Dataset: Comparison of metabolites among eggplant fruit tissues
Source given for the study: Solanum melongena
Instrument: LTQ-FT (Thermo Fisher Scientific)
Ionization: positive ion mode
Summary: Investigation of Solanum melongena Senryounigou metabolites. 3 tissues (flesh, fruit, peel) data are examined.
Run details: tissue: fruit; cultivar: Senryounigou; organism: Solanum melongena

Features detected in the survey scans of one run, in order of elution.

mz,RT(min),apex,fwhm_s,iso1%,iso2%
473.136,18.59,7.8e2,17,-,-
540.614,18.64,1.6e3,25,-,-
473.182,18.64,1.3e3,17,-,-
829.597,18.68,2.0e3,20,-,-
311.112,18.68,1.8e3,17,-,-
473.149,18.68,1.3e3,14,-,-
380.024,18.73,1.1e3,27,-,-
293.103,18.78,2.2e3,12,-,-
499.255,18.83,3.3e3,17,-,-
1120.730,18.83,1.7e3,30,-,-
555.282,18.83,9.7e2,16,-,-
469.354,18.88,1.2e3,65,-,-
1181.348,18.92,3.5e3,13,-,-
903.256,18.92,3.2e3,13,-,-
236.184,18.97,2.0e3,105,-,-
376.048,18.97,1.5e3,45,-,-
1069.622,19.01,1.9e3,10,-,-
378.046,19.01,1.3e3,66,-,-
406.091,19.05,2.6e3,7,-,-
406.106,19.05,2.5e3,7,-,-
1227.346,19.05,1.7e3,23,-,-
380.027,19.05,7.8e2,18,-,-
378.039,19.09,2.6e3,13,-,-
1102.578,19.09,8.8e2,18,-,-
811.466,19.09,6.9e2,29,-,-
304.640,19.13,1.2e3,38,-,-
810.390,19.13,1.1e3,77,-,-
375.144,19.17,2.9e3,10,-,-
724.209,19.17,2.9e3,13,-,-
822.309,19.17,2.1e3,18,-,-
1331.353,19.17,1.8e3,8,-,-
1101.576,19.17,6.4e2,29,-,-
551.854,19.22,1.7e3,39,-,-
381.036,19.26,2.1e3,19,-,-
541.281,19.26,1.7e3,19,-,-
811.375,19.26,1.1e3,76,-,-
609.269,19.35,1.6e3,51,-,-
810.963,19.35,1.3e3,34,-,-
919.286,19.35,1.1e3,11,-,-
810.827,19.40,1.2e3,59,-,-
1102.620,19.40,9.7e2,49,-,-
337.091,19.44,3.3e3,11,-,-
339.112,19.49,1.9e3,12,-,-
680.726,19.57,5.8e2,10,-,-
379.039,19.65,2.7e3,94,-,-
1376.477,19.65,1.7e3,15,-,-
381.035,19.69,1.2e3,13,-,-
1334.365,19.73,1.5e3,13,-,-
1299.448,19.78,1.1e3,14,-,-
610.262,19.78,1.0e3,54,-,-
378.016,19.83,1.9e3,71,-,-
811.444,19.83,8.2e2,40,-,-
1285.310,19.87,3.4e3,13,68,-
919.231,19.87,1.1e3,31,-,-
266.233,19.97,1.6e3,68,-,-
610.299,19.97,8.8e2,43,-,-
224.186,19.97,8.7e2,39,-,-
369.128,20.01,2.9e3,12,-,-
707.148,20.01,2.1e3,12,43,-
376.019,20.01,1.8e3,41,-,-
184.557,20.01,1.7e3,10,-,-
380.027,20.01,7.3e2,26,-,-
541.282,20.05,1.5e3,21,-,-
236.180,20.05,7.4e2,15,-,-
610.234,20.05,6.9e2,29,-,-
1301.349,20.09,2.1e3,26,-,-
379.031,20.09,7.6e2,21,-,-
811.462,20.09,6.1e2,37,-,-
378.045,20.13,1.3e3,90,-,-
1101.642,20.13,9.4e2,43,-,-
540.613,20.21,2.3e3,68,-,-
198.185,20.21,1.2e3,23,-,-
378.011,20.21,7.6e2,20,-,-
377.031,20.21,7.3e2,48,-,-
379.039,20.26,2.9e3,45,-,-
377.041,20.26,1.4e3,92,-,-
970.409,20.30,1.9e3,14,-,-
198.185,20.30,8.6e2,74,-,-
811.389,20.30,8.1e2,21,-,-
610.311,20.30,7.2e2,25,-,-
1299.156,20.35,1.1e3,14,-,-
1299.395,20.40,3.0e3,8,61,-
1299.444,20.40,2.7e3,22,-,-
610.270,20.40,4.7e2,17,-,-
721.198,20.44,2.3e3,14,-,-
1104.709,20.49,1.3e3,69,-,-
1119.647,20.49,8.8e2,17,-,-
1119.693,20.54,1.3e3,37,-,-
249.206,20.54,1.2e3,28,-,-
376.019,20.58,1.9e3,35,-,-
600.303,20.58,1.2e3,13,-,-
1101.824,20.58,1.1e3,51,-,-
540.947,20.63,2.4e3,37,-,-
235.173,20.63,1.4e3,105,-,-
1242.326,20.63,1.3e3,11,-,-
611.289,20.63,9.0e2,28,-,-
600.345,20.63,7.7e2,13,-,-
625.293,20.63,6.4e2,25,-,-
600.335,20.67,2.0e3,13,-,-
377.044,20.67,8.4e2,32,-,-
